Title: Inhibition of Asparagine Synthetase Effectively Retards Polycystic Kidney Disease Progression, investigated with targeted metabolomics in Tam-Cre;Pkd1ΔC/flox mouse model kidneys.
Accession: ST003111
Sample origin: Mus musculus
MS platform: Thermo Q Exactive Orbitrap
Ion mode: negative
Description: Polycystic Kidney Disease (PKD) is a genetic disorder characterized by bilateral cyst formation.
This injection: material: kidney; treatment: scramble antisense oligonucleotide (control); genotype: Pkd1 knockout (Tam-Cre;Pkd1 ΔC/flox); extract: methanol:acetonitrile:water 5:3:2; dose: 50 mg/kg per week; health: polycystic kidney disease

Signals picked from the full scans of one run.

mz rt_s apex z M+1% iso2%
474.879 132 2.0e5 - - -
316.908 132 1.9e5 - - -
510.263 132 1.1e5 - - -
161.914 132 9.4e4 - - -
320.902 132 9.3e4 - - -
433.263 132 8.2e4 - - -
269.212 133 3.9e5 1 19 -
361.278 133 2.3e5 - - -
134.047 133 1.4e5 - - -
143.071 133 1.1e5 - - -
343.249 133 8.6e4 - - -
614.358 133 6.9e4 - - -
315.254 133 4.6e5 - - -
407.283 133 1.4e5 - - -
297.280 133 1.1e5 - - -
551.362 133 9.6e4 - - -
136.893 133 6.9e4 - - -
126.965 133 7.2e5 - - -
90.946 133 6.5e5 - - -
587.471 133 6.1e5 1 21 -
473.385 133 5.9e5 1 40 -
450.298 133 3.4e5 - - -
917.428 133 2.9e5 - - -
764.548 133 2.6e5 - - -
579.358 133 2.2e5 - - -
413.166 133 2.1e5 - - -
521.386 133 2.0e5 - - -
653.358 133 1.9e5 - - -
165.041 133 1.3e5 - - -
385.260 133 1.3e5 - - -
404.328 133 1.3e5 - - -
495.300 133 8.7e4 - - -
91.305 133 7.1e4 - - -
96.391 133 7.0e5 - - -
96.503 133 3.5e5 - - -
97.328 133 2.9e5 - - -
563.380 133 2.1e5 - - -
821.514 133 2.1e5 - - -
363.185 133 1.7e5 - - -
183.139 133 1.7e5 - - -
612.386 133 1.4e5 - - -
91.057 133 1.4e5 - - -
561.438 133 1.3e5 - - -
534.354 133 1.2e5 - - -
967.443 133 1.1e5 - - -
368.225 133 7.6e4 - - -
789.527 133 7.5e4 - - -
314.078 134 6.0e5 - - -
91.022 134 5.4e5 - - -
834.530 134 3.9e5 1 51 -
315.075 134 3.6e5 - - -
297.047 134 3.4e5 - - -
836.543 134 1.8e5 1 57 -
339.236 134 1.5e5 - - -
427.190 134 8.9e4 - - -
840.532 134 7.7e4 - - -
249.150 134 4.0e5 - - -
322.216 134 3.7e5 - - -
535.403 134 2.6e5 1 53 -
507.304 134 2.4e5 - - -
787.511 134 1.8e5 - - -
189.165 134 1.8e5 - - -
597.368 134 1.4e5 - - -
373.045 134 1.2e5 - - -
726.498 134 1.1e5 - - -
515.235 134 1.1e5 - - -
760.513 134 1.0e5 - - -
97.327 134 9.0e4 - - -
470.287 134 7.7e4 - - -
782.498 134 5.2e5 1 48 -
611.037 134 4.9e5 - - -
93.725 134 4.3e5 - - -
446.170 134 3.4e5 - - -
88.279 134 3.3e5 - - -
786.529 134 3.1e5 - - -
378.294 134 2.6e5 - - -
375.309 134 2.3e5 - - -
563.450 134 2.3e5 - - -
833.511 134 2.3e5 - - -
93.836 134 1.9e5 - - -
387.061 134 1.5e5 - - -
725.493 134 1.3e5 - - -
315.197 134 1.2e5 - - -
714.508 134 1.1e5 - - -
791.542 134 1.1e5 - - -
369.159 134 1.1e5 - - -
892.607 134 9.5e4 - - -
112.988 134 7.9e4 - - -
722.513 134 6.7e5 1 41 -
788.545 134 4.8e5 - - -
470.261 134 3.7e5 - - -
765.527 134 3.5e5 - - -
454.274 134 3.2e5 - - -
855.502 134 2.1e5 1 53 -
375.278 134 2.0e5 - - -
269.118 134 1.6e5 - - -
717.471 134 1.4e5 - - -
808.513 134 1.3e5 - - -
325.238 134 1.2e5 - - -
405.286 134 1.1e5 - - -
341.233 134 7.2e4 - - -
161.046 134 7.1e4 - - -
645.532 135 4.0e5 - - -
807.501 135 1.4e5 - - -
761.534 135 1.1e5 - - -
227.015 135 8.6e4 - - -
313.181 135 4.8e5 - - -
243.197 135 4.0e5 - - -
768.545 135 2.9e5 - - -
136.863 135 2.2e5 - - -
388.155 135 2.2e5 - - -
537.311 135 1.6e5 - - -
467.232 135 1.6e5 - - -
787.532 135 1.5e5 - - -
792.532 135 1.2e5 - - -
455.268 135 1.2e5 - - -
551.363 135 1.2e5 - - -
90.059 135 1.0e5 - - -
737.495 135 8.7e4 - - -
85.171 135 7.9e4 - - -
227.092 135 7.1e4 - - -
776.551 135 6.6e4 - - -
407.266 135 6.9e5 - - -
789.548 135 2.3e5 - - -
831.502 135 1.9e5 - - -
713.493 135 1.5e5 2 52 -
723.981 135 1.2e5 - - -
538.387 135 6.9e4 - - -
278.189 135 6.6e4 - - -
392.317 135 2.8e5 - - -
389.287 135 2.3e5 1 32 -
288.218 135 1.8e5 - - -
389.335 135 1.6e5 - - -
393.312 135 1.2e5 - - -
922.491 135 1.1e5 1 57 -
712.489 135 1.1e5 - - -
527.253 135 8.7e4 - - -
425.364 135 6.8e4 - - -
91.058 136 6.0e5 - - -
302.234 136 5.4e5 - - -
85.501 136 3.9e5 - - -
277.184 136 1.5e5 - - -
266.151 136 1.1e5 - - -
96.727 136 1.1e5 - - -
383.280 136 1.0e5 - - -
223.028 136 8.1e4 - - -
327.254 136 3.3e5 - - -
386.274 136 2.4e5 - - -
96.615 136 2.3e5 - - -
375.278 136 1.6e5 - - -
178.067 136 9.2e4 - - -
85.612 136 5.0e5 - - -
295.228 136 4.4e5 - - -
325.079 136 2.6e5 - - -
136.863 136 2.3e5 - - -
725.996 136 1.3e5 - - -
85.724 136 1.1e5 - - -
283.228 136 1.0e5 - - -
341.196 136 9.8e4 - - -
192.377 136 7.9e4 - - -
91.170 137 6.8e5 - - -
919.444 137 2.1e5 1 65 -
592.364 137 1.1e5 - - -
902.521 137 9.8e4 - - -
97.579 137 7.6e4 - - -
548.242 137 7.5e4 - - -
68.996 137 1.7e5 - - -
723.498 137 1.0e5 - - -
241.072 137 9.5e4 - - -
599.508 137 1.4e5 - - -
160.937 137 1.2e5 - - -
399.275 137 1.2e5 - - -
204.881 137 1.0e5 - - -
723.479 137 9.9e4 - - -
222.125 137 6.9e4 - - -
112.955 137 1.9e5 - - -
100.934 137 1.7e5 - - -
91.281 137 1.5e5 - - -
719.466 137 1.4e5 - - -
368.193 137 1.4e5 - - -
421.148 137 1.1e5 - - -
330.292 137 8.0e4 - - -
305.216 137 7.3e4 - - -
276.030 137 7.1e4 - - -
97.947 138 6.7e5 - - -
134.865 138 5.4e5 - - -
758.477 138 3.2e5 1 56 -
98.059 138 2.9e5 - - -
136.863 138 2.0e5 - - -
93.949 138 1.3e5 - - -
309.174 138 8.2e4 - - -
221.155 138 6.2e5 1 14 -
197.155 138 3.3e5 - - -
279.127 138 1.0e5 - - -
160.038 138 9.1e4 - - -
78.919 138 5.9e5 - - -
88.391 138 1.5e5 - - -
83.025 138 4.1e5 - - -
344.174 138 1.7e5 - - -
724.988 138 1.3e5 - - -
